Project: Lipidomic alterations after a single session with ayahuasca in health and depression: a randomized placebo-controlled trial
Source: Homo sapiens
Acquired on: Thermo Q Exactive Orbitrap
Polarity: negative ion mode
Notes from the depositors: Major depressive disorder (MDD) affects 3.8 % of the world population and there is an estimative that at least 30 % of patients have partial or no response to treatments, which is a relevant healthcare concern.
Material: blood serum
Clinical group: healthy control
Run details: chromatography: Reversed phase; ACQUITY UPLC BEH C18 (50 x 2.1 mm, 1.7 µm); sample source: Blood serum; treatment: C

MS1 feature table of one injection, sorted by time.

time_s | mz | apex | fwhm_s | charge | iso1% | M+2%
4 | 261.134 | 9.6e4 | 23 | - | - | -
6 | 208.945 | 2.6e5 | 16 | - | - | -
6 | 208.926 | 1.8e5 | 6 | - | - | -
6 | 313.238 | 7.3e4 | 10 | - | - | -
6 | 210.942 | 7.0e4 | 7 | - | - | -
6 | 213.077 | 8.6e4 | 10 | - | - | -
7 | 215.056 | 1.1e5 | 15 | - | - | -
7 | 267.233 | 9.9e4 | 7 | - | - | -
7 | 126.996 | 8.3e4 | 9 | - | - | -
8 | 229.144 | 1.1e5 | 17 | - | - | -
8 | 268.946 | 9.5e4 | 9 | - | - | -
8 | 300.953 | 7.9e4 | 8 | - | - | -
8 | 455.911 | 7.5e4 | 15 | - | - | -
9 | 325.311 | 1.1e5 | 4 | - | - | -
9 | 549.095 | 9.1e4 | 10 | - | - | -
9 | 225.113 | 8.7e4 | 12 | - | - | -
9 | 271.925 | 8.6e4 | 7 | - | - | -
9 | 272.922 | 8.0e4 | 9 | - | - | -
9 | 339.326 | 7.7e4 | 6 | - | - | -
9 | 431.229 | 7.5e4 | 8 | - | - | -
9 | 216.909 | 2.1e5 | 7 | - | - | -
9 | 579.535 | 1.2e5 | 4 | - | - | -
9 | 504.857 | 1.2e5 | 9 | - | - | -
9 | 591.142 | 1.1e5 | 9 | - | - | -
9 | 330.842 | 9.3e4 | 7 | - | - | -
9 | 375.166 | 8.2e4 | 12 | - | - | -
9 | 199.061 | 7.0e4 | 7 | - | - | -
10 | 340.930 | 3.7e5 | 5 | - | - | -
10 | 191.020 | 2.3e5 | 7 | - | - | -
10 | 513.165 | 2.1e5 | 11 | 1 | 25 | -
10 | 174.937 | 2.0e5 | 7 | - | - | -
10 | 262.953 | 1.8e5 | 5 | - | - | -
10 | 465.431 | 1.1e5 | 4 | - | - | -
10 | 117.019 | 1.1e5 | 7 | - | - | -
10 | 500.151 | 1.0e5 | 10 | - | - | -
10 | 194.928 | 1.0e5 | 7 | - | - | -
10 | 369.301 | 8.8e4 | 15 | - | - | -
10 | 138.971 | 7.6e4 | 16 | - | - | -
11 | 189.040 | 3.2e5 | 10 | - | - | -
11 | 163.025 | 2.3e5 | 7 | - | - | -
11 | 418.907 | 1.7e5 | 5 | - | - | -
11 | 214.833 | 1.6e5 | 16 | - | - | -
11 | 303.145 | 9.4e4 | 14 | - | - | -
11 | 330.901 | 9.0e4 | 9 | - | - | -
11 | 294.179 | 7.5e4 | 9 | - | - | -
12 | 234.914 | 1.8e5 | 9 | - | - | -
12 | 212.835 | 1.3e5 | 23 | - | - | -
12 | 203.020 | 1.1e5 | 5 | - | - | -
12 | 221.800 | 1.1e5 | 25 | - | - | -
12 | 219.087 | 1.1e5 | 20 | - | - | -
12 | 241.072 | 7.8e4 | 18 | - | - | -
12 | 125.900 | 2.3e5 | 8 | - | - | -
12 | 173.829 | 8.0e4 | 8 | - | - | -
12 | 223.028 | 8.0e4 | 6 | - | - | -
13 | 225.796 | 1.1e5 | 7 | - | - | -
13 | 214.914 | 1.0e5 | 23 | - | - | -
13 | 199.053 | 9.7e4 | 28 | - | - | -
13 | 116.934 | 9.4e4 | 25 | - | - | -
14 | 136.936 | 1.3e5 | 12 | - | - | -
14 | 171.020 | 9.5e4 | 11 | - | - | -
14 | 271.228 | 9.3e4 | 20 | - | - | -
14 | 215.165 | 9.3e4 | 4 | - | - | -
14 | 136.892 | 8.3e4 | 10 | - | - | -
15 | 412.840 | 1.2e5 | 12 | - | - | -
15 | 175.954 | 9.0e4 | 27 | - | - | -
16 | 334.863 | 1.3e5 | 17 | - | - | -
16 | 311.295 | 1.1e5 | 15 | - | - | -
16 | 298.966 | 7.4e4 | 6 | - | - | -
16 | 369.882 | 7.1e4 | 6 | - | - | -
16 | 155.108 | 9.2e4 | 7 | - | - | -
16 | 213.113 | 7.1e4 | 6 | - | - | -
17 | 339.290 | 1.0e5 | 29 | - | - | -
17 | 250.935 | 8.1e4 | 10 | - | - | -
17 | 229.072 | 6.8e4 | 11 | - | - | -
18 | 632.771 | 7.7e4 | 11 | - | - | -
18 | 165.041 | 7.6e4 | 20 | - | - | -
19 | 272.883 | 2.9e5 | 20 | - | - | -
19 | 388.879 | 8.8e4 | 15 | - | - | -
19 | 690.711 | 8.2e4 | 17 | - | - | -
19 | 431.228 | 6.9e4 | 4 | - | - | -
19 | 116.929 | 3.0e5 | 19 | - | - | -
19 | 426.852 | 3.0e5 | 18 | - | - | -
19 | 295.888 | 1.4e5 | 13 | - | - | -
19 | 353.856 | 1.0e5 | 11 | - | - | -
20 | 125.900 | 1.9e5 | 15 | - | - | -
20 | 272.895 | 1.0e5 | 14 | - | - | -
20 | 127.897 | 9.7e4 | 30 | - | - | -
20 | 341.196 | 7.6e4 | 8 | - | - | -
20 | 467.287 | 7.1e4 | 6 | - | - | -
21 | 329.958 | 1.4e5 | 26 | - | - | -
21 | 598.820 | 1.4e5 | 22 | - | - | -
21 | 172.950 | 1.2e5 | 17 | - | - | -
22 | 408.933 | 1.6e5 | 17 | - | - | -
22 | 490.801 | 1.6e5 | 20 | - | - | -
22 | 118.041 | 1.1e5 | 4 | - | - | -
22 | 273.883 | 9.3e4 | 10 | - | - | -
22 | 410.817 | 9.1e4 | 6 | - | - | -
22 | 628.746 | 4.3e5 | 22 | - | - | -
22 | 358.952 | 2.7e5 | 23 | - | - | -
22 | 232.913 | 1.0e5 | 8 | - | - | -
22 | 316.886 | 1.0e5 | 17 | - | - | -
22 | 491.851 | 9.9e4 | 11 | - | - | -
22 | 153.092 | 7.3e4 | 7 | - | - | -
23 | 430.991 | 2.7e5 | 25 | - | - | -
23 | 450.843 | 1.4e5 | 26 | - | - | -
23 | 550.860 | 1.2e5 | 28 | - | - | -
23 | 610.789 | 1.1e5 | 25 | - | - | -
23 | 766.690 | 1.0e5 | 14 | - | - | -
23 | 573.805 | 8.8e4 | 29 | - | - | -
23 | 255.124 | 8.0e4 | 24 | - | - | -
23 | 301.165 | 7.3e4 | 5 | - | - | -
24 | 484.913 | 9.4e4 | 16 | - | - | -
24 | 168.030 | 7.8e4 | 14 | - | - | -
24 | 600.818 | 7.6e4 | 16 | - | - | -
24 | 237.957 | 7.0e4 | 12 | - | - | -
24 | 552.766 | 1.5e5 | 21 | - | - | -
24 | 436.858 | 1.1e5 | 30 | - | - | -
24 | 113.061 | 9.4e4 | 34 | - | - | -
24 | 331.956 | 7.5e4 | 9 | - | - | -
25 | 350.860 | 9.2e4 | 20 | - | - | -
25 | 417.322 | 9.0e4 | 25 | - | - | -
25 | 413.824 | 8.5e4 | 24 | - | - | -
25 | 511.809 | 8.1e4 | 13 | - | - | -
25 | 169.051 | 7.7e4 | 9 | - | - | -
26 | 236.953 | 3.2e5 | 23 | - | - | -
26 | 490.851 | 3.0e5 | 15 | - | - | -
26 | 406.936 | 2.9e5 | 23 | - | - | -
26 | 432.832 | 2.5e5 | 17 | - | - | -
26 | 504.830 | 1.0e5 | 19 | - | - | -
26 | 414.821 | 8.9e4 | 6 | - | - | -
26 | 478.976 | 7.2e4 | 7 | - | - | -
27 | 509.812 | 3.3e5 | 22 | - | - | -
27 | 449.845 | 2.2e5 | 14 | - | - | -
27 | 688.712 | 1.6e5 | 18 | - | - | -
27 | 378.941 | 1.0e5 | 18 | - | - | -
27 | 113.024 | 7.7e4 | 3 | - | - | -
27 | 377.003 | 7.0e4 | 14 | - | - | -
27 | 550.769 | 3.9e5 | 22 | 1 | 43 | -
27 | 492.848 | 1.8e5 | 15 | - | - | -
27 | 230.935 | 1.4e5 | 17 | - | - | -
27 | 568.828 | 1.2e5 | 15 | - | - | -
27 | 392.851 | 1.0e5 | 19 | - | - | -
27 | 472.841 | 9.2e4 | 13 | - | - | -
28 | 451.875 | 2.7e5 | 15 | - | - | -
28 | 376.944 | 2.1e5 | 17 | - | - | -
28 | 572.805 | 2.1e5 | 29 | - | - | -
28 | 629.746 | 2.0e5 | 20 | - | - | -
28 | 237.950 | 2.0e5 | 24 | - | - | -
28 | 172.966 | 1.1e5 | 20 | - | - | -
28 | 548.862 | 8.9e4 | 12 | - | - | -
29 | 394.903 | 1.0e5 | 12 | - | - | -
29 | 227.093 | 6.9e4 | 14 | - | - | -
30 | 125.900 | 2.0e5 | 7 | - | - | -
30 | 407.936 | 9.6e4 | 16 | - | - | -
30 | 301.129 | 9.5e4 | 7 | - | - | -
30 | 394.863 | 1.1e5 | 16 | - | - | -
30 | 625.839 | 8.4e4 | 11 | - | - | -
31 | 393.904 | 4.3e5 | 17 | - | - | -
31 | 547.863 | 2.7e5 | 12 | - | - | -
31 | 574.803 | 8.7e4 | 17 | - | - | -
31 | 329.160 | 8.5e4 | 21 | - | - | -
31 | 271.228 | 8.2e4 | 15 | - | - | -
31 | 298.966 | 7.8e4 | 18 | - | - | -
31 | 768.688 | 7.7e4 | 7 | - | - | -
32 | 529.852 | 1.2e5 | 14 | - | - | -
32 | 214.914 | 7.4e4 | 4 | - | - | -
33 | 549.860 | 6.9e4 | 6 | - | - | -
33 | 188.897 | 2.9e5 | 13 | - | - | -
33 | 512.838 | 1.8e5 | 18 | - | - | -
33 | 190.895 | 1.7e5 | 16 | - | - | -
33 | 689.712 | 1.0e5 | 21 | - | - | -
34 | 433.955 | 2.0e5 | 16 | - | - | -
34 | 125.900 | 1.1e5 | 7 | - | - | -
35 | 385.970 | 1.8e5 | 16 | - | - | -
35 | 356.977 | 1.5e5 | 15 | - | - | -
35 | 172.950 | 9.6e4 | 14 | - | - | -
35 | 357.975 | 8.7e4 | 12 | - | - | -
35 | 435.861 | 1.6e5 | 26 | - | - | -
35 | 332.884 | 1.3e5 | 24 | - | - | -
35 | 452.873 | 1.2e5 | 23 | - | - | -
35 | 470.828 | 9.9e4 | 23 | - | - | -
35 | 218.963 | 9.6e4 | 25 | - | - | -
36 | 307.993 | 3.5e5 | 18 | 1 | 17 | -
36 | 546.259 | 1.6e5 | 14 | - | - | -
36 | 141.011 | 1.4e5 | 8 | - | - | -
37 | 458.010 | 1.5e5 | 13 | - | - | -
37 | 494.828 | 1.4e5 | 24 | - | - | -
37 | 452.072 | 1.0e5 | 20 | - | - | -
37 | 489.248 | 8.4e4 | 19 | - | - | -
38 | 130.992 | 2.6e5 | 10 | - | - | -
38 | 534.820 | 8.5e4 | 14 | - | - | -
38 | 256.958 | 7.6e4 | 11 | - | - | -
39 | 297.008 | 7.2e4 | 8 | - | - | -
40 | 617.737 | 1.7e5 | 5 | 2 | 66 | -
40 | 255.960 | 1.2e5 | 10 | - | - | -
41 | 209.969 | 4.1e5 | 11 | - | - | -
41 | 474.854 | 1.8e5 | 10 | - | - | -
41 | 376.891 | 1.0e5 | 30 | - | - | -
41 | 214.833 | 7.0e4 | 4 | - | - | -
41 | 148.970 | 1.4e5 | 5 | - | - | -
41 | 224.062 | 1.2e5 | 4 | - | - | -
41 | 314.873 | 9.6e4 | 22 | - | - | -
41 | 194.940 | 8.3e4 | 14 | - | - | -
41 | 418.912 | 7.9e4 | 7 | - | - | -
42 | 396.930 | 2.7e5 | 6 | - | - | -
42 | 414.887 | 2.3e5 | 12 | 1 | 30 | -
42 | 336.909 | 1.4e5 | 7 | - | - | -
42 | 276.943 | 1.1e5 | 9 | - | - | -
42 | 654.808 | 9.8e4 | 23 | - | - | -
42 | 143.991 | 8.3e4 | 10 | - | - | -
43 | 381.009 | 1.0e5 | 6 | - | - | -
43 | 140.973 | 9.4e4 | 6 | - | - | -
43 | 387.026 | 8.0e4 | 5 | - | - | -
44 | 290.906 | 4.5e5 | 3 | - | - | -
44 | 269.901 | 2.5e5 | 2 | - | - | -
44 | 142.910 | 1.6e5 | 13 | - | - | -
44 | 350.850 | 1.4e5 | 2 | - | - | -
44 | 209.045 | 1.3e5 | 4 | - | - | -
44 | 256.919 | 4.6e5 | 7 | - | - | -
44 | 181.000 | 2.8e5 | 5 | - | - | -
44 | 258.916 | 1.9e5 | 7 | - | - | -
44 | 192.947 | 1.3e5 | 4 | - | - | -
44 | 283.971 | 7.7e4 | 6 | - | - | -
45 | 188.986 | 3.9e5 | 4 | - | - | -
45 | 167.837 | 3.7e5 | 4 | - | - | -
45 | 136.863 | 3.6e5 | 6 | - | - | -
45 | 212.002 | 3.5e5 | 5 | - | - | -
45 | 126.905 | 3.2e5 | 4 | - | - | -
45 | 171.832 | 2.5e5 | 4 | - | - | -
45 | 135.895 | 2.4e5 | 4 | - | - | -
45 | 292.818 | 2.3e5 | 4 | - | - | -
45 | 207.012 | 2.3e5 | 6 | - | - | -
45 | 165.005 | 2.2e5 | 6 | - | - | -
45 | 140.986 | 2.1e5 | 4 | - | - | -
45 | 144.962 | 2.0e5 | 3 | - | - | -
45 | 230.012 | 1.8e5 | 4 | - | - | -
45 | 410.732 | 1.5e5 | 4 | - | - | -
45 | 141.003 | 1.4e5 | 4 | - | - | -
45 | 230.997 | 1.3e5 | 3 | - | - | -
45 | 226.018 | 1.2e5 | 4 | - | - | -
45 | 133.992 | 1.2e5 | 4 | - | - | -
45 | 203.092 | 1.1e5 | 10 | - | - | -
45 | 455.138 | 9.4e4 | 4 | - | - | -
45 | 253.144 | 9.4e4 | 25 | - | - | -
45 | 259.155 | 9.1e4 | 12 | - | - | -
45 | 269.139 | 7.9e4 | 12 | - | - | -
46 | 188.035 | 4.4e5 | 4 | - | - | -
46 | 156.916 | 4.4e5 | 4 | - | - | -
46 | 245.049 | 4.2e5 | 5 | - | - | -
46 | 192.958 | 4.2e5 | 5 | - | - | -
46 | 236.856 | 3.7e5 | 4 | - | - | -
46 | 245.103 | 3.5e5 | 4 | - | - | -
46 | 255.087 | 3.5e5 | 4 | - | - | -
46 | 152.884 | 3.4e5 | 4 | - | - | -
46 | 132.954 | 3.2e5 | 4 | - | - | -
46 | 216.909 | 3.1e5 | 3 | - | - | -
46 | 294.815 | 2.9e5 | 4 | - | - | -
46 | 202.997 | 2.6e5 | 4 | - | - | -
46 | 189.040 | 2.4e5 | 4 | - | - | -
46 | 141.011 | 2.4e5 | 11 | - | - | -
46 | 147.030 | 2.1e5 | 6 | - | - | -
46 | 437.145 | 2.0e5 | 4 | - | - | -
46 | 260.873 | 2.0e5 | 4 | - | - | -
46 | 212.877 | 2.0e5 | 3 | - | - | -
46 | 263.104 | 2.0e5 | 3 | - | - | -
46 | 191.020 | 1.8e5 | 3 | - | - | -
46 | 203.056 | 1.7e5 | 4 | - | - | -
46 | 231.087 | 1.7e5 | 5 | - | - | -
46 | 131.035 | 1.7e5 | 6 | - | - | -
46 | 257.103 | 1.6e5 | 5 | - | - | -
46 | 273.098 | 1.6e5 | 4 | - | - | -
46 | 318.832 | 1.5e5 | 4 | - | - | -
46 | 376.790 | 1.5e5 | 3 | - | - | -
46 | 214.874 | 1.4e5 | 3 | - | - | -
46 | 115.004 | 1.4e5 | 5 | - | - | -
46 | 328.757 | 1.3e5 | 3 | - | - | -
46 | 212.839 | 1.2e5 | 3 | - | - | -
46 | 289.129 | 1.2e5 | 5 | - | - | -
46 | 168.914 | 1.2e5 | 3 | - | - | -
46 | 175.061 | 1.1e5 | 5 | - | - | -
46 | 354.770 | 1.1e5 | 3 | - | - | -
46 | 345.155 | 1.0e5 | 12 | - | - | -
46 | 241.072 | 1.0e5 | 7 | - | - | -
46 | 213.077 | 9.7e4 | 12 | - | - | -
46 | 227.092 | 9.7e4 | 6 | - | - | -
46 | 160.842 | 9.6e4 | 3 | - | - | -
46 | 323.021 | 9.5e4 | 5 | - | - | -
46 | 225.113 | 9.4e4 | 6 | - | - | -
46 | 159.030 | 9.4e4 | 4 | - | - | -
46 | 197.808 | 9.4e4 | 3 | - | - | -
46 | 470.688 | 9.3e4 | 3 | - | - | -
46 | 357.007 | 9.0e4 | 5 | - | - | -
46 | 275.114 | 8.9e4 | 5 | - | - | -
46 | 175.025 | 8.2e4 | 3 | - | - | -
46 | 327.254 | 8.2e4 | 4 | - | - | -
46 | 238.891 | 8.2e4 | 3 | - | - | -
46 | 245.066 | 8.1e4 | 4 | - | - | -
46 | 408.735 | 7.9e4 | 3 | - | - | -
46 | 247.045 | 7.6e4 | 3 | - | - | -
46 | 266.804 | 4.1e5 | 4 | - | - | -
46 | 150.887 | 4.0e5 | 4 | - | - | -
46 | 178.051 | 3.6e5 | 4 | - | - | -
46 | 270.798 | 3.4e5 | 4 | - | - | -
46 | 176.901 | 3.1e5 | 5 | - | - | -
46 | 425.053 | 2.8e5 | 6 | 1 | 33 | -
46 | 243.087 | 2.1e5 | 4 | - | - | -
46 | 326.759 | 1.8e5 | 4 | - | - | -
46 | 201.077 | 1.6e5 | 5 | - | - | -
46 | 352.773 | 1.6e5 | 4 | - | - | -
46 | 281.973 | 1.5e5 | 7 | - | - | -
46 | 350.776 | 1.5e5 | 4 | - | - | -
46 | 229.108 | 1.4e5 | 6 | - | - | -
46 | 125.900 | 1.3e5 | 15 | - | - | -
46 | 259.082 | 1.3e5 | 4 | - | - | -
46 | 189.077 | 1.2e5 | 5 | - | - | -
46 | 330.861 | 1.2e5 | 4 | - | - | -
46 | 178.898 | 1.2e5 | 4 | - | - | -
46 | 468.690 | 1.2e5 | 4 | - | - | -
46 | 586.605 | 1.1e5 | 3 | - | - | -
46 | 229.144 | 1.1e5 | 7 | - | - | -
46 | 369.174 | 1.1e5 | 5 | - | - | -
46 | 526.649 | 1.0e5 | 3 | - | - | -
46 | 444.674 | 1.0e5 | 3 | - | - | -
46 | 219.087 | 1.0e5 | 6 | - | - | -
46 | 301.129 | 9.9e4 | 7 | - | - | -
46 | 177.040 | 9.1e4 | 4 | - | - | -
46 | 296.812 | 8.6e4 | 3 | - | - | -
46 | 528.646 | 8.3e4 | 4 | - | - | -
46 | 204.994 | 8.0e4 | 4 | - | - | -
47 | 367.158 | 4.0e5 | 4 | 1 | 22 | -
47 | 178.963 | 3.7e5 | 7 | - | - | -
47 | 165.019 | 3.0e5 | 5 | - | - | -
47 | 182.032 | 2.9e5 | 4 | - | - | -
47 | 230.916 | 1.7e5 | 6 | - | - | -
47 | 273.134 | 1.6e5 | 6 | - | - | -
47 | 191.056 | 1.4e5 | 6 | - | - | -
47 | 351.121 | 1.4e5 | 4 | - | - | -
47 | 198.975 | 1.3e5 | 7 | - | - | -
47 | 285.207 | 9.5e4 | 35 | - | - | -
47 | 168.030 | 8.1e4 | 105 | - | - | -
47 | 271.191 | 7.1e4 | 15 | - | - | -
47 | 283.191 | 6.9e4 | 24 | - | - | -
48 | 311.901 | 4.0e5 | 12 | - | - | -
48 | 424.856 | 3.9e5 | 2 | - | - | -
48 | 295.920 | 3.0e5 | 2 | - | - | -
48 | 315.145 | 3.0e5 | 5 | - | - | -
48 | 267.124 | 2.2e5 | 4 | - | - | -
48 | 171.066 | 2.1e5 | 6 | - | - | -
48 | 185.994 | 2.0e5 | 4 | - | - | -
48 | 430.990 | 2.0e5 | 7 | - | - | -
48 | 519.240 | 1.8e5 | 3 | - | - | -
48 | 290.883 | 1.6e5 | 10 | - | - | -
48 | 445.208 | 1.6e5 | 4 | - | - | -
48 | 251.981 | 1.6e5 | 7 | - | - | -
48 | 258.903 | 1.5e5 | 4 | - | - | -
48 | 181.051 | 1.3e5 | 4 | - | - | -
48 | 350.850 | 1.3e5 | 3 | - | - | -
48 | 372.886 | 1.2e5 | 9 | - | - | -
48 | 235.921 | 1.1e5 | 3 | - | - | -
48 | 301.165 | 7.4e4 | 35 | - | - | -
49 | 380.033 | 3.2e5 | 5 | - | - | -
49 | 330.956 | 3.2e5 | 3 | - | - | -
49 | 140.913 | 2.2e5 | 5 | - | - | -
49 | 103.040 | 9.5e4 | 14 | - | - | -
49 | 362.982 | 9.1e4 | 7 | - | - | -
49 | 130.992 | 8.0e4 | 7 | - | - | -
49 | 312.920 | 7.4e4 | 6 | - | - | -
49 | 185.082 | 3.4e5 | 8 | - | - | -
49 | 282.948 | 2.2e5 | 4 | - | - | -
49 | 210.038 | 1.7e5 | 3 | - | - | -
49 | 209.082 | 9.3e4 | 3 | - | - | -
49 | 300.912 | 8.4e4 | 64 | - | - | -
50 | 255.103 | 4.2e5 | 4 | 1 | 14 | -
50 | 159.102 | 1.2e5 | 12 | - | - | -
50 | 149.061 | 1.1e5 | 10 | - | - | -
51 | 117.056 | 1.7e5 | 7 | - | - | -
51 | 654.808 | 1.1e5 | 39 | - | - | -
51 | 145.087 | 1.1e5 | 14 | - | - | -
51 | 116.929 | 1.0e5 | 24 | - | - | -
51 | 333.155 | 6.8e4 | 18 | - | - | -
51 | 146.046 | 3.2e5 | 6 | - | - | -
51 | 242.176 | 2.9e5 | 5 | - | - | -
51 | 181.009 | 1.4e5 | 10 | - | - | -
51 | 263.012 | 9.6e4 | 32 | - | - | -
51 | 345.015 | 9.4e4 | 19 | - | - | -
51 | 309.171 | 9.3e4 | 5 | - | - | -
51 | 141.034 | 8.6e4 | 5 | - | - | -
51 | 228.160 | 8.5e4 | 4 | - | - | -
51 | 449.150 | 8.4e4 | 4 | - | - | -
51 | 284.990 | 7.3e4 | 37 | - | - | -
52 | 467.312 | 1.8e5 | 15 | - | - | -
52 | 311.140 | 1.6e5 | 5 | - | - | -
52 | 500.916 | 1.1e5 | 21 | - | - | -
52 | 176.984 | 9.4e4 | 10 | - | - | -
52 | 374.948 | 8.5e4 | 25 | - | - | -
52 | 165.092 | 8.5e4 | 5 | - | - | -
52 | 456.843 | 7.8e4 | 35 | - | - | -
52 | 415.234 | 7.2e4 | 15 | - | - | -
53 | 209.969 | 4.3e5 | 8 | - | - | -
53 | 174.002 | 3.9e5 | 12 | - | - | -
